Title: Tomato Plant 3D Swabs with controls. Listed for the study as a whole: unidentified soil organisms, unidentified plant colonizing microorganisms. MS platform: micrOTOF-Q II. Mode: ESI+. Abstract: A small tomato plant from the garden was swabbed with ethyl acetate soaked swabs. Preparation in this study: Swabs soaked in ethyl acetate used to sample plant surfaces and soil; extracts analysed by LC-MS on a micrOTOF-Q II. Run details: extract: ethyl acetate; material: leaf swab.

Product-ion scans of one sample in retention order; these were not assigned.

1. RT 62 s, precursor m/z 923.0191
789.987|100, 923.010|87, 677.980|82, 565.961|53, 321.929|27, 790.990|26, 657.963|20, 341.930|17, 453.950|17, 543.956|17, 433.940|14, 431.946|14, 545.961|13, 250.920|10

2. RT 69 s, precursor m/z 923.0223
789.991|100, 677.979|65, 565.961|43, 321.928|36, 545.957|23, 453.946|22, 790.999|18, 657.976|13, 678.974|13, 433.946|12, 431.945|11, 543.956|9, 563.966|8, 238.958|7

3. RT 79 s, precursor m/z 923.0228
789.991|100, 677.977|53, 565.961|34, 321.927|32, 433.942|29, 453.952|18, 543.955|15, 791.002|14, 545.957|12, 248.919|11, 247.925|11, 657.969|10, 678.971|10, 319.933|10

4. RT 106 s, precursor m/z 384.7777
334.732|100, 384.773|65, 202.110|52, 284.182|50, 193.139|44, 335.235|32, 302.197|29, 285.183|27, 123.116|26, 234.181|25, 184.172|24, 324.215|18, 228.126|15, 315.202|14

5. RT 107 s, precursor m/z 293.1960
202.110|100, 145.051|55, 193.139|31, 123.116|31, 203.114|10, 228.130|6, 162.076|5, 268.905|4, 143.091|3, 206.156|3, 284.185|3, 128.110|3, 184.120|2

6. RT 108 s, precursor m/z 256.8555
202.110|100, 145.051|70, 123.119|61, 193.141|24, 128.107|15, 203.110|14, 228.124|10, 184.169|8, 146.055|8, 124.123|6, 252.961|5, 184.097|4, 162.082|4, 170.957|3

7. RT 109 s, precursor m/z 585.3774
585.375|100, 385.271|37, 202.110|35, 284.187|33, 302.199|30, 402.217|19, 386.281|17, 467.337|14, 324.223|13, 285.183|11, 382.195|8, 444.809|8, 367.192|7, 184.165|7

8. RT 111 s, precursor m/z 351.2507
202.110|100, 193.142|70, 324.216|58, 302.197|50, 284.188|49, 345.242|26, 123.117|25, 335.223|22, 334.726|19, 234.182|16, 203.109|13, 325.213|12, 327.230|12, 285.176|11

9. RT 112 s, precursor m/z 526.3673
526.361|100, 375.773|23, 386.268|14, 334.736|11, 385.265|10, 202.115|9, 123.112|9, 485.283|9, 402.217|7, 476.308|7, 324.224|6, 184.171|6, 285.194|6, 476.826|6

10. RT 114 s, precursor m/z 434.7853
334.719|100, 284.189|78, 202.108|46, 351.819|44, 410.838|38, 229.915|37, 304.973|37, 260.926|35, 312.718|29, 324.230|29

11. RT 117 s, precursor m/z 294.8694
202.110|100, 216.125|47, 193.141|31, 143.097|31, 123.118|29, 145.052|28, 159.068|20, 284.189|11, 245.151|10, 203.112|9, 228.124|7, 217.128|6, 162.080|6, 243.151|5

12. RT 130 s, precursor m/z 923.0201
923.015|100, 789.990|86, 677.979|71, 453.944|34, 565.963|26, 321.934|23, 545.959|19, 790.982|18, 339.944|17, 543.954|14, 657.967|14, 319.934|14, 247.935|13, 433.947|12

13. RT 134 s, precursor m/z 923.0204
923.008|100, 789.987|91, 677.972|77, 321.929|41, 565.960|41, 678.976|22, 790.996|22, 319.933|20, 657.973|17, 453.942|16, 563.959|14, 247.937|13, 451.944|13, 566.955|13

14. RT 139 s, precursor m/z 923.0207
923.012|100, 789.985|88, 677.968|70, 565.963|41, 790.989|27, 453.944|15, 319.934|14, 657.980|14, 321.933|13, 543.962|13, 341.939|12, 433.943|11, 299.921|11, 566.959|11

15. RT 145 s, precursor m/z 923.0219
923.008|100, 789.989|82, 677.979|73, 565.962|33, 545.949|26, 321.929|23, 453.949|23, 451.957|17, 657.958|17, 342.916|14, 678.961|14, 655.965|13, 790.995|12, 566.960|12

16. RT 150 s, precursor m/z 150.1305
150.129|100, 135.106|77, 134.096|32, 136.105|12, 120.083|5

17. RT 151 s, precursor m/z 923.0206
923.016|100, 677.973|87, 789.995|81, 321.930|31, 565.964|29, 678.962|22, 545.952|19, 790.994|18, 433.943|17, 543.950|15, 319.935|15, 453.957|14, 342.929|13, 657.975|12

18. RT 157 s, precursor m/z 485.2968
410.838|100, 470.285|100, 382.219|92, 392.027|88, 402.227|82, 412.289|73, 319.237|63, 430.308|57

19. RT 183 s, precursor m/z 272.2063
272.204|100, 270.188|27, 159.071|9, 270.319|7, 172.077|4, 184.079|4, 185.086|3, 186.092|2, 160.074|1, 173.082|1, 158.194|1

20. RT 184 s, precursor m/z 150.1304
150.129|100, 135.106|46, 136.111|17, 134.098|15, 148.117|3

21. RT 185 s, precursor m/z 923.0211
923.018|100, 677.973|97, 789.990|78, 321.930|31, 565.969|30, 453.951|21, 454.947|17, 678.974|16, 790.994|13, 545.954|13, 319.933|13, 451.953|12, 657.959|12, 411.947|11

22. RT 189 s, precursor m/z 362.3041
340.325|100, 283.265|90, 302.200|40, 353.162|38, 335.154|32, 284.269|25, 341.327|24, 123.118|19, 317.145|17, 303.199|11, 311.296|9, 354.159|8, 284.185|8, 301.177|8

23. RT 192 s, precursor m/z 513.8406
193.139|100, 513.837|36, 202.108|20, 302.196|20, 464.798|14, 123.121|9, 324.217|9, 465.314|8, 303.194|8, 465.799|8, 345.239|7, 362.226|6, 328.972|5, 414.439|5

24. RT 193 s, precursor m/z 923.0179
677.974|100, 923.023|88, 789.992|88, 453.951|32, 433.939|30, 319.936|27, 341.933|23, 790.997|23, 565.964|21, 321.936|20, 545.963|19, 769.973|15, 411.951|14, 454.930|14

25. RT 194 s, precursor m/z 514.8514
193.139|100, 514.848|68, 202.111|29, 302.196|24, 312.294|19, 345.230|16, 123.120|12, 368.355|10, 228.119|9, 324.211|8, 311.292|7, 369.346|7, 303.194|7, 441.320|7

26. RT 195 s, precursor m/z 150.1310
150.130|100, 135.105|58, 134.095|16, 136.107|5

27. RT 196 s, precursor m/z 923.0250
789.987|100, 677.975|78, 321.933|25, 453.948|25, 790.991|25, 565.960|22, 433.942|17, 339.934|15, 454.931|15, 341.936|14, 563.963|14, 657.968|14, 678.963|14, 431.947|12

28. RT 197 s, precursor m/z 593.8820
334.730|100, 285.178|71, 375.767|61, 590.597|59, 250.151|55, 512.199|55, 438.753|53, 592.303|53, 143.091|52, 166.091|51, 524.315|51, 577.311|51, 272.180|43, 486.299|33

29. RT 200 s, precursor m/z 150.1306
150.130|100, 135.106|58, 134.101|9, 136.111|7, 120.084|1

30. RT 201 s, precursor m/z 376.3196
368.353|100, 311.295|72, 302.196|33, 312.299|28, 369.359|21, 123.116|16, 303.208|9, 326.281|7, 234.178|5, 370.360|5, 328.329|4, 124.126|4, 180.093|3, 306.266|3
